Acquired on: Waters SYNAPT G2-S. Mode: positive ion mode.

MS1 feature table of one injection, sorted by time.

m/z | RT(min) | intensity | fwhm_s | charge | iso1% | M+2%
166.087 | 1.21 | 1.9e3 | 4 | - | - | -
137.061 | 1.21 | 1.6e3 | 4 | - | - | -
158.118 | 1.21 | 1.6e3 | 8 | - | - | -
242.113 | 1.21 | 1.5e3 | 7 | - | - | -
154.050 | 1.21 | 1.5e3 | 4 | - | - | -
198.087 | 1.21 | 1.3e3 | 5 | - | - | -
260.197 | 1.21 | 1.1e3 | 4 | - | - | -
253.083 | 1.21 | 1.1e3 | 9 | - | - | -
347.156 | 1.21 | 9.8e2 | 5 | - | - | -
201.035 | 1.21 | 7.8e2 | 13 | - | - | -
149.014 | 1.21 | 7.8e2 | 24 | - | - | -
302.136 | 1.21 | 7.5e2 | 9 | - | - | -
218.977 | 1.21 | 5.7e2 | 9 | - | - | -
252.086 | 1.21 | 4.4e2 | 6 | - | - | -
283.091 | 1.21 | 4.3e2 | 7 | - | - | -
155.118 | 1.21 | 4.1e2 | 4 | - | - | -
344.090 | 1.21 | 3.8e2 | 9 | - | - | -
198.075 | 1.23 | 4.0e3 | 4 | - | - | -
102.013 | 1.23 | 3.2e3 | 34 | - | - | -
182.100 | 1.23 | 1.7e3 | 5 | - | - | -
147.046 | 1.23 | 1.7e3 | 8 | - | - | -
158.003 | 1.23 | 1.4e3 | 16 | - | - | -
218.103 | 1.23 | 1.3e3 | 5 | - | - | -
103.009 | 1.23 | 1.3e3 | 13 | - | - | -
449.230 | 1.23 | 1.1e3 | 3 | - | - | -
483.122 | 1.23 | 8.8e2 | 5 | - | - | -
119.016 | 1.23 | 8.6e2 | 6 | - | - | -
194.954 | 1.23 | 7.7e2 | 14 | - | - | -
501.229 | 1.23 | 6.9e2 | 4 | - | - | -
253.119 | 1.23 | 5.5e2 | 4 | - | - | -
113.964 | 1.23 | 4.3e2 | 17 | - | - | -
242.062 | 1.23 | 4.2e2 | 7 | - | - | -
284.160 | 1.23 | 4.0e2 | 8 | - | - | -
184.108 | 1.25 | 3.9e3 | 5 | - | - | -
265.085 | 1.25 | 3.7e3 | 5 | - | - | -
343.161 | 1.25 | 3.5e3 | 5 | - | - | -
301.140 | 1.25 | 2.8e3 | 6 | - | - | -
100.076 | 1.25 | 1.7e3 | 16 | - | - | -
171.077 | 1.25 | 1.1e3 | 5 | - | - | -
240.123 | 1.25 | 8.4e2 | 6 | - | - | -
225.036 | 1.25 | 7.2e2 | 6 | - | - | -
304.104 | 1.25 | 5.4e2 | 6 | - | - | -
178.087 | 1.25 | 5.3e2 | 11 | - | - | -
215.103 | 1.27 | 6.6e3 | 3 | - | - | -
122.025 | 1.27 | 6.0e3 | 4 | - | - | -
128.071 | 1.27 | 5.3e3 | 4 | - | - | -
175.087 | 1.27 | 4.8e3 | 3 | - | - | -
315.065 | 1.27 | 4.7e3 | 4 | - | - | -
259.136 | 1.27 | 4.5e3 | 6 | - | - | -
173.092 | 1.27 | 4.0e3 | 3 | - | - | -
277.087 | 1.27 | 3.6e3 | 6 | - | - | -
127.087 | 1.27 | 3.3e3 | 4 | - | - | -
170.044 | 1.27 | 3.1e3 | 7 | - | - | -
230.114 | 1.27 | 2.9e3 | 3 | - | - | -
169.061 | 1.27 | 2.7e3 | 6 | - | - | -
243.044 | 1.27 | 2.7e3 | 4 | - | - | -
212.103 | 1.27 | 2.7e3 | 4 | - | - | -
237.124 | 1.27 | 2.6e3 | 4 | - | - | -
259.076 | 1.27 | 2.0e3 | 10 | - | - | -
303.071 | 1.27 | 1.4e3 | 4 | - | - | -
341.048 | 1.27 | 1.2e3 | 7 | - | - | -
132.046 | 1.27 | 1.0e3 | 4 | - | - | -
363.050 | 1.27 | 1.0e3 | 7 | - | - | -
215.014 | 1.27 | 9.5e2 | 13 | - | - | -
219.080 | 1.27 | 8.9e2 | 15 | - | - | -
529.226 | 1.27 | 7.3e2 | 4 | - | - | -
171.023 | 1.27 | 5.6e2 | 8 | - | - | -
132.012 | 1.28 | 7.5e3 | 5 | - | - | -
260.149 | 1.28 | 7.0e3 | 3 | - | - | -
192.033 | 1.28 | 4.8e3 | 5 | - | - | -
456.208 | 1.28 | 4.6e3 | 8 | 1 | 26 | -
240.036 | 1.28 | 2.5e3 | 5 | - | - | -
205.053 | 1.28 | 2.4e3 | 11 | - | - | -
265.155 | 1.28 | 2.2e3 | 4 | - | - | -
333.113 | 1.28 | 2.2e3 | 6 | - | - | -
222.079 | 1.28 | 1.9e3 | 6 | - | - | -
600.260 | 1.28 | 1.6e3 | 5 | - | - | -
149.071 | 1.28 | 9.7e2 | 5 | - | - | -
261.054 | 1.28 | 9.1e2 | 10 | - | - | -
206.081 | 1.28 | 3.8e2 | 13 | - | - | -
256.082 | 1.30 | 6.7e3 | 4 | - | - | -
414.199 | 1.30 | 2.0e3 | 5 | - | - | -
168.066 | 1.30 | 1.9e3 | 9 | - | - | -
262.018 | 1.30 | 1.1e3 | 5 | - | - | -
146.028 | 1.30 | 6.1e2 | 8 | - | - | -
144.066 | 1.32 | 6.7e3 | 6 | - | - | -
140.071 | 1.32 | 6.6e3 | 4 | - | - | -
542.258 | 1.32 | 5.7e3 | 3 | - | - | -
226.069 | 1.32 | 4.6e3 | 4 | - | - | -
162.022 | 1.32 | 2.3e3 | 5 | - | - | -
261.147 | 1.32 | 1.9e3 | 4 | - | - | -
288.203 | 1.32 | 1.4e3 | 9 | - | - | -
339.069 | 1.32 | 1.1e3 | 6 | - | - | -
290.123 | 1.32 | 6.9e2 | 11 | - | - | -
373.159 | 1.32 | 5.7e2 | 8 | - | - | -
203.013 | 1.33 | 7.5e3 | 5 | - | - | -
195.077 | 1.33 | 5.1e3 | 6 | - | - | -
198.076 | 1.33 | 4.8e3 | 5 | - | - | -
289.088 | 1.33 | 2.2e3 | 5 | - | - | -
217.041 | 1.33 | 1.9e3 | 5 | - | - | -
228.086 | 1.33 | 1.7e3 | 8 | - | - | -
188.092 | 1.33 | 1.6e3 | 3 | - | - | -
320.172 | 1.33 | 1.5e3 | 3 | - | - | -
316.139 | 1.33 | 1.2e3 | 5 | - | - | -
308.134 | 1.33 | 1.1e3 | 7 | - | - | -
412.086 | 1.33 | 8.6e2 | 4 | - | - | -
160.076 | 1.35 | 5.8e3 | 8 | - | - | -
226.119 | 1.35 | 5.2e3 | 5 | - | - | -
485.236 | 1.35 | 4.4e3 | 5 | - | - | -
265.085 | 1.35 | 3.8e3 | 4 | - | - | -
399.127 | 1.35 | 3.6e3 | 9 | - | - | -
272.124 | 1.35 | 3.5e3 | 4 | - | - | -
293.114 | 1.35 | 2.7e3 | 5 | - | - | -
233.113 | 1.35 | 2.5e3 | 5 | - | - | -
527.248 | 1.35 | 2.3e3 | 6 | - | - | -
187.108 | 1.35 | 2.3e3 | 4 | - | - | -
244.130 | 1.35 | 1.9e3 | 5 | - | - | -
449.119 | 1.35 | 1.6e3 | 5 | - | - | -
425.203 | 1.35 | 1.4e3 | 5 | - | - | -
383.152 | 1.35 | 1.2e3 | 5 | - | - | -
147.024 | 1.35 | 8.4e2 | 5 | - | - | -
255.097 | 1.35 | 7.3e2 | 10 | - | - | -
195.113 | 1.38 | 5.1e3 | 5 | - | - | -
584.268 | 1.38 | 4.9e3 | 5 | - | - | -
185.093 | 1.38 | 4.6e3 | 8 | - | - | -
185.100 | 1.38 | 4.5e3 | 6 | - | - | -
217.119 | 1.38 | 4.5e3 | 4 | - | - | -
167.081 | 1.38 | 4.3e3 | 6 | - | - | -
198.113 | 1.38 | 4.0e3 | 6 | - | - | -
251.103 | 1.38 | 3.9e3 | 7 | - | - | -
211.108 | 1.38 | 3.8e3 | 8 | - | - | -
175.108 | 1.38 | 3.7e3 | 5 | - | - | -
167.071 | 1.38 | 3.1e3 | 8 | - | - | -
381.133 | 1.38 | 2.4e3 | 8 | - | - | -
197.092 | 1.38 | 2.1e3 | 11 | - | - | -
171.113 | 1.38 | 2.0e3 | 6 | - | - | -
135.031 | 1.38 | 1.9e3 | 6 | - | - | -
130.087 | 1.38 | 1.8e3 | 7 | - | - | -
129.103 | 1.38 | 1.5e3 | 11 | - | - | -
223.108 | 1.38 | 1.2e3 | 5 | - | - | -
177.055 | 1.38 | 1.2e3 | 5 | - | - | -
206.093 | 1.38 | 8.9e2 | 9 | - | - | -
363.165 | 1.38 | 7.7e2 | 8 | - | - | -
136.062 | 1.40 | 6.6e3 | 7 | - | - | -
310.176 | 1.40 | 3.2e3 | 8 | - | - | -
110.035 | 1.40 | 3.1e3 | 4 | - | - | -
183.113 | 1.40 | 2.5e3 | 5 | - | - | -
125.071 | 1.40 | 1.5e3 | 13 | - | - | -
214.119 | 1.40 | 1.3e3 | 14 | - | - | -
206.082 | 1.40 | 1.3e3 | 20 | - | - | -
191.082 | 1.40 | 1.3e3 | 10 | - | - | -
417.186 | 1.40 | 1.2e3 | 6 | - | - | -
229.066 | 1.40 | 8.0e2 | 11 | - | - | -
260.112 | 1.40 | 7.7e2 | 5 | - | - | -
240.134 | 1.40 | 7.2e2 | 6 | - | - | -
196.097 | 1.41 | 6.4e3 | 4 | - | - | -
255.145 | 1.41 | 5.4e3 | 4 | - | - | -
243.044 | 1.41 | 2.8e3 | 8 | - | - | -
198.124 | 1.41 | 2.7e3 | 11 | - | - | -
307.059 | 1.41 | 2.5e3 | 4 | - | - | -
179.082 | 1.41 | 1.8e3 | 6 | - | - | -
271.074 | 1.41 | 1.7e3 | 6 | - | - | -
279.095 | 1.41 | 1.7e3 | 25 | - | - | -
194.081 | 1.41 | 1.6e3 | 17 | - | - | -
247.076 | 1.41 | 1.6e3 | 7 | - | - | -
228.135 | 1.41 | 1.6e3 | 6 | - | - | -
330.081 | 1.41 | 1.0e3 | 9 | - | - | -
141.055 | 1.41 | 8.1e2 | 7 | - | - | -
302.172 | 1.43 | 7.3e3 | 4 | - | - | -
163.087 | 1.43 | 6.2e3 | 4 | - | - | -
212.091 | 1.43 | 5.9e3 | 5 | - | - | -
250.093 | 1.43 | 5.6e3 | 3 | - | - | -
179.050 | 1.43 | 5.0e3 | 3 | - | - | -
150.058 | 1.43 | 4.9e3 | 4 | - | - | -
118.087 | 1.43 | 4.7e3 | 4 | - | - | -
213.088 | 1.43 | 4.4e3 | 4 | - | - | -
553.262 | 1.43 | 4.4e3 | 4 | - | - | -
230.103 | 1.43 | 3.5e3 | 5 | - | - | -
247.108 | 1.43 | 3.4e3 | 5 | - | - | -
215.139 | 1.43 | 2.8e3 | 10 | - | - | -
272.113 | 1.43 | 2.7e3 | 5 | - | - | -
257.114 | 1.43 | 2.5e3 | 8 | - | - | -
156.078 | 1.43 | 1.2e3 | 13 | - | - | -
298.176 | 1.43 | 1.0e3 | 17 | - | - | -
234.078 | 1.43 | 6.8e2 | 9 | - | - | -
311.074 | 1.45 | 7.3e3 | 6 | - | - | -
172.097 | 1.45 | 6.8e3 | 4 | - | - | -
169.098 | 1.45 | 6.0e3 | 6 | - | - | -
171.066 | 1.45 | 6.0e3 | 3 | - | - | -
189.124 | 1.45 | 5.0e3 | 4 | - | - | -
188.035 | 1.45 | 3.8e3 | 3 | - | - | -
296.161 | 1.45 | 3.8e3 | 4 | - | - | -
359.182 | 1.45 | 3.7e3 | 3 | - | - | -
294.181 | 1.45 | 2.2e3 | 8 | - | - | -
159.029 | 1.45 | 2.1e3 | 12 | - | - | -
245.098 | 1.45 | 1.9e3 | 11 | - | - | -
261.090 | 1.45 | 1.7e3 | 6 | - | - | -
139.039 | 1.45 | 1.6e3 | 12 | - | - | -
111.045 | 1.45 | 1.4e3 | 9 | - | - | -
156.102 | 1.47 | 6.7e3 | 4 | - | - | -
285.145 | 1.47 | 6.0e3 | 4 | - | - | -
190.087 | 1.47 | 5.8e3 | 5 | - | - | -
204.068 | 1.47 | 4.0e3 | 4 | - | - | -
264.124 | 1.47 | 3.7e3 | 3 | - | - | -
328.139 | 1.47 | 3.6e3 | 5 | - | - | -
208.097 | 1.47 | 3.0e3 | 4 | - | - | -
180.102 | 1.47 | 2.9e3 | 10 | - | - | -
149.060 | 1.47 | 2.6e3 | 6 | - | - | -
200.092 | 1.47 | 1.8e3 | 12 | - | - | -
222.077 | 1.47 | 1.7e3 | 16 | - | - | -
312.157 | 1.47 | 1.7e3 | 12 | - | - | -
418.170 | 1.47 | 1.1e3 | 7 | - | - | -
158.060 | 1.47 | 9.0e2 | 4 | - | - | -
396.061 | 1.47 | 6.2e2 | 5 | - | - | -
194.118 | 1.48 | 6.2e3 | 3 | - | - | -
271.128 | 1.48 | 6.1e3 | 3 | - | - | -
164.071 | 1.48 | 5.1e3 | 4 | - | - | -
209.092 | 1.48 | 4.7e3 | 5 | - | - | -
289.139 | 1.48 | 3.5e3 | 4 | - | - | -
178.087 | 1.48 | 2.6e3 | 5 | - | - | -
244.062 | 1.48 | 2.6e3 | 4 | - | - | -
384.186 | 1.48 | 2.5e3 | 5 | - | - | -
241.119 | 1.48 | 2.0e3 | 14 | - | - | -
273.181 | 1.48 | 1.7e3 | 7 | - | - | -
408.186 | 1.48 | 1.7e3 | 4 | - | - | -
228.088 | 1.48 | 1.6e3 | 7 | - | - | -
100.076 | 1.48 | 1.5e3 | 5 | - | - | -
214.107 | 1.48 | 1.5e3 | 8 | - | - | -
284.113 | 1.48 | 1.4e3 | 8 | - | - | -
132.081 | 1.48 | 1.1e3 | 12 | - | - | -
225.124 | 1.50 | 5.6e3 | 5 | - | - | -
375.224 | 1.50 | 5.0e3 | 3 | - | - | -
183.066 | 1.50 | 4.7e3 | 5 | - | - | -
165.055 | 1.50 | 4.4e3 | 10 | - | - | -
124.076 | 1.50 | 4.1e3 | 3 | - | - | -
112.076 | 1.50 | 4.0e3 | 4 | - | - | -
238.069 | 1.50 | 3.8e3 | 3 | - | - | -
126.055 | 1.50 | 3.3e3 | 11 | - | - | -
122.025 | 1.50 | 2.4e3 | 7 | - | - | -
231.084 | 1.50 | 2.3e3 | 7 | - | - | -
262.165 | 1.50 | 2.1e3 | 4 | - | - | -
353.137 | 1.50 | 1.4e3 | 4 | - | - | -
338.172 | 1.50 | 1.2e3 | 10 | - | - | -
179.118 | 1.50 | 1.2e3 | 12 | - | - | -
257.061 | 1.50 | 1.1e3 | 6 | - | - | -
342.119 | 1.50 | 1.0e3 | 7 | - | - | -
136.076 | 1.52 | 7.1e3 | 4 | - | - | -
268.118 | 1.52 | 6.3e3 | 4 | - | - | -
183.077 | 1.52 | 6.2e3 | 4 | - | - | -
283.129 | 1.52 | 6.0e3 | 4 | - | - | -
309.143 | 1.52 | 5.8e3 | 4 | - | - | -
241.155 | 1.52 | 5.7e3 | 4 | - | - | -
268.166 | 1.52 | 4.8e3 | 11 | - | - | -
340.187 | 1.52 | 4.6e3 | 3 | - | - | -
200.128 | 1.52 | 4.5e3 | 6 | - | - | -
170.081 | 1.52 | 4.5e3 | 6 | - | - | -
256.118 | 1.52 | 3.2e3 | 6 | - | - | -
262.108 | 1.52 | 3.2e3 | 6 | - | - | -
142.087 | 1.52 | 3.0e3 | 6 | - | - | -
326.172 | 1.52 | 2.7e3 | 4 | - | - | -
315.138 | 1.52 | 2.5e3 | 5 | - | - | -
272.125 | 1.52 | 2.2e3 | 4 | - | - | -
240.087 | 1.52 | 2.1e3 | 5 | - | - | -
224.092 | 1.52 | 1.9e3 | 29 | - | - | -
138.092 | 1.52 | 1.9e3 | 6 | - | - | -
360.129 | 1.52 | 1.8e3 | 7 | - | - | -
336.110 | 1.52 | 1.7e3 | 8 | - | - | -
303.104 | 1.52 | 1.3e3 | 8 | - | - | -
333.148 | 1.52 | 1.2e3 | 11 | - | - | -
341.171 | 1.52 | 1.1e3 | 17 | - | - | -
382.110 | 1.52 | 1.1e3 | 6 | - | - | -
191.119 | 1.52 | 6.1e2 | 6 | - | - | -
227.139 | 1.53 | 7.4e3 | 6 | - | - | -
121.029 | 1.53 | 5.8e3 | 4 | - | - | -
167.082 | 1.53 | 5.6e3 | 5 | - | - | -
295.127 | 1.53 | 4.1e3 | 4 | - | - | -
336.156 | 1.53 | 3.3e3 | 4 | - | - | -
295.165 | 1.53 | 3.2e3 | 5 | - | - | -
301.140 | 1.53 | 2.8e3 | 5 | - | - | -
216.087 | 1.53 | 2.5e3 | 5 | - | - | -
302.161 | 1.53 | 2.3e3 | 6 | - | - | -
165.102 | 1.53 | 1.9e3 | 9 | - | - | -
181.050 | 1.53 | 1.8e3 | 10 | - | - | -
193.097 | 1.53 | 1.8e3 | 16 | - | - | -
327.116 | 1.53 | 1.3e3 | 13 | - | - | -
139.087 | 1.53 | 1.1e3 | 6 | - | - | -
248.095 | 1.55 | 5.8e3 | 3 | - | - | -
151.087 | 1.55 | 4.4e3 | 6 | - | - | -
154.087 | 1.55 | 3.6e3 | 5 | - | - | -
207.113 | 1.55 | 3.3e3 | 6 | - | - | -
282.181 | 1.55 | 3.2e3 | 5 | - | - | -
364.140 | 1.55 | 2.8e3 | 3 | - | - | -
307.129 | 1.55 | 1.8e3 | 14 | - | - | -
329.169 | 1.55 | 1.6e3 | 10 | - | - | -
223.109 | 1.55 | 1.4e3 | 20 | - | - | -
173.130 | 1.55 | 1.2e3 | 9 | - | - | -
135.045 | 1.55 | 1.2e3 | 5 | - | - | -
324.157 | 1.55 | 1.1e3 | 7 | - | - | -
250.072 | 1.55 | 9.2e2 | 11 | - | - | -
197.093 | 1.57 | 5.4e3 | 7 | - | - | -
315.156 | 1.57 | 3.7e3 | 4 | - | - | -
179.082 | 1.57 | 3.4e3 | 3 | - | - | -
292.165 | 1.57 | 3.0e3 | 5 | - | - | -
327.165 | 1.57 | 2.8e3 | 5 | - | - | -
263.139 | 1.57 | 2.6e3 | 4 | - | - | -
266.102 | 1.57 | 1.8e3 | 12 | - | - | -
218.046 | 1.57 | 1.4e3 | 5 | - | - | -
227.090 | 1.57 | 1.3e3 | 16 | - | - | -
192.066 | 1.57 | 1.2e3 | 20 | - | - | -
291.135 | 1.57 | 1.1e3 | 9 | - | - | -
308.197 | 1.57 | 9.4e2 | 11 | - | - | -
243.134 | 1.59 | 6.5e3 | 6 | - | - | -
245.150 | 1.59 | 6.0e3 | 5 | - | - | -
197.129 | 1.59 | 3.8e3 | 8 | - | - | -
231.171 | 1.59 | 3.7e3 | 5 | - | - | -
176.071 | 1.59 | 3.3e3 | 4 | - | - | -
283.074 | 1.59 | 1.6e3 | 3 | - | - | -
176.107 | 1.59 | 1.6e3 | 4 | - | - | -
174.091 | 1.59 | 1.2e3 | 9 | - | - | -
222.112 | 1.59 | 1.2e3 | 16 | - | - | -
321.145 | 1.59 | 9.8e2 | 14 | - | - | -
166.051 | 1.59 | 9.0e2 | 12 | - | - | -
360.196 | 1.59 | 8.6e2 | 5 | - | - | -
213.160 | 1.59 | 6.6e2 | 12 | - | - | -
174.058 | 1.60 | 6.9e3 | 6 | - | - | -
306.145 | 1.60 | 5.8e3 | 4 | - | - | -
132.103 | 1.60 | 5.1e3 | 6 | - | - | -
137.060 | 1.60 | 3.6e3 | 10 | - | - | -
224.129 | 1.60 | 3.1e3 | 5 | - | - | -
208.061 | 1.60 | 2.5e3 | 7 | - | - | -
241.105 | 1.60 | 2.5e3 | 12 | - | - | -
223.144 | 1.60 | 2.2e3 | 8 | - | - | -
173.081 | 1.60 | 2.1e3 | 7 | - | - | -
244.130 | 1.60 | 2.0e3 | 6 | - | - | -
164.107 | 1.60 | 1.8e3 | 7 | - | - | -
269.112 | 1.60 | 1.7e3 | 4 | - | - | -
171.114 | 1.60 | 1.7e3 | 8 | - | - | -
225.133 | 1.60 | 1.2e3 | 8 | - | - | -
145.030 | 1.60 | 1.0e3 | 6 | - | - | -
158.004 | 1.60 | 5.4e2 | 8 | - | - | -
286.140 | 1.62 | 6.0e3 | 6 | - | - | -
206.118 | 1.62 | 4.1e3 | 5 | - | - | -
240.135 | 1.62 | 3.9e3 | 6 | - | - | -
179.071 | 1.62 | 3.2e3 | 7 | - | - | -
165.094 | 1.62 | 2.9e3 | 7 | - | - | -
277.118 | 1.62 | 2.8e3 | 8 | - | - | -
237.124 | 1.62 | 2.6e3 | 6 | - | - | -
246.113 | 1.62 | 2.3e3 | 4 | - | - | -
261.090 | 1.62 | 8.3e2 | 9 | - | - | -
252.123 | 1.62 | 8.0e2 | 13 | - | - | -
151.039 | 1.65 | 6.6e3 | 6 | - | - | -
207.065 | 1.65 | 4.9e3 | 5 | - | - | -
313.140 | 1.65 | 4.8e3 | 5 | - | - | -
118.065 | 1.65 | 3.9e3 | 5 | - | - | -
205.097 | 1.65 | 3.9e3 | 4 | - | - | -
130.050 | 1.65 | 3.5e3 | 12 | - | - | -
318.166 | 1.65 | 3.3e3 | 6 | - | - | -
170.061 | 1.65 | 2.7e3 | 5 | - | - | -
163.040 | 1.65 | 2.6e3 | 11 | - | - | -
187.073 | 1.65 | 2.1e3 | 7 | - | - | -
187.109 | 1.65 | 1.9e3 | 7 | - | - | -
225.075 | 1.65 | 1.9e3 | 4 | - | - | -
221.129 | 1.65 | 1.5e3 | 9 | - | - | -
255.084 | 1.65 | 1.4e3 | 12 | - | - | -
234.077 | 1.65 | 1.2e3 | 8 | - | - | -
239.089 | 1.65 | 8.0e2 | 10 | - | - | -
396.128 | 1.65 | 5.5e2 | 9 | - | - | -
253.155 | 1.67 | 7.3e3 | 5 | - | - | -
155.071 | 1.67 | 4.7e3 | 5 | - | - | -
219.115 | 1.67 | 4.5e3 | 5 | - | - | -
287.160 | 1.67 | 3.8e3 | 5 | - | - | -
261.144 | 1.67 | 3.3e3 | 6 | - | - | -
336.156 | 1.67 | 3.1e3 | 6 | - | - | -
357.212 | 1.67 | 3.0e3 | 7 | - | - | -
145.048 | 1.67 | 3.0e3 | 4 | - | - | -
178.087 | 1.67 | 2.7e3 | 6 | - | - | -
140.071 | 1.67 | 2.4e3 | 4 | - | - | -
123.045 | 1.67 | 2.3e3 | 6 | - | - | -
277.155 | 1.67 | 1.9e3 | 7 | - | - | -
282.148 | 1.67 | 1.5e3 | 8 | - | - | -
259.111 | 1.67 | 1.0e3 | 9 | - | - | -
309.181 | 1.67 | 9.8e2 | 8 | - | - | -
340.149 | 1.67 | 9.7e2 | 9 | - | - | -
237.074 | 1.67 | 9.6e2 | 7 | - | - | -
125.060 | 1.67 | 9.6e2 | 8 | - | - | -
218.082 | 1.67 | 7.4e2 | 6 | - | - | -
148.076 | 1.67 | 6.5e2 | 7 | - | - | -
152.071 | 1.68 | 4.8e3 | 5 | - | - | -
110.061 | 1.68 | 3.3e3 | 11 | - | - | -
239.140 | 1.68 | 3.1e3 | 4 | - | - | -
168.102 | 1.68 | 2.5e3 | 4 | - | - | -
250.144 | 1.68 | 2.1e3 | 8 | - | - | -
225.087 | 1.68 | 1.1e3 | 9 | - | - | -
379.063 | 1.68 | 6.5e2 | 7 | - | - | -
623.124 | 1.70 | 3.2e3 | 9 | - | - | -
310.147 | 1.70 | 1.9e3 | 5 | - | - | -
252.085 | 1.70 | 1.2e3 | 16 | - | - | -
331.134 | 1.70 | 7.6e2 | 5 | - | - | -
214.144 | 1.72 | 5.7e3 | 6 | - | - | -
231.171 | 1.72 | 5.6e3 | 4 | - | - | -
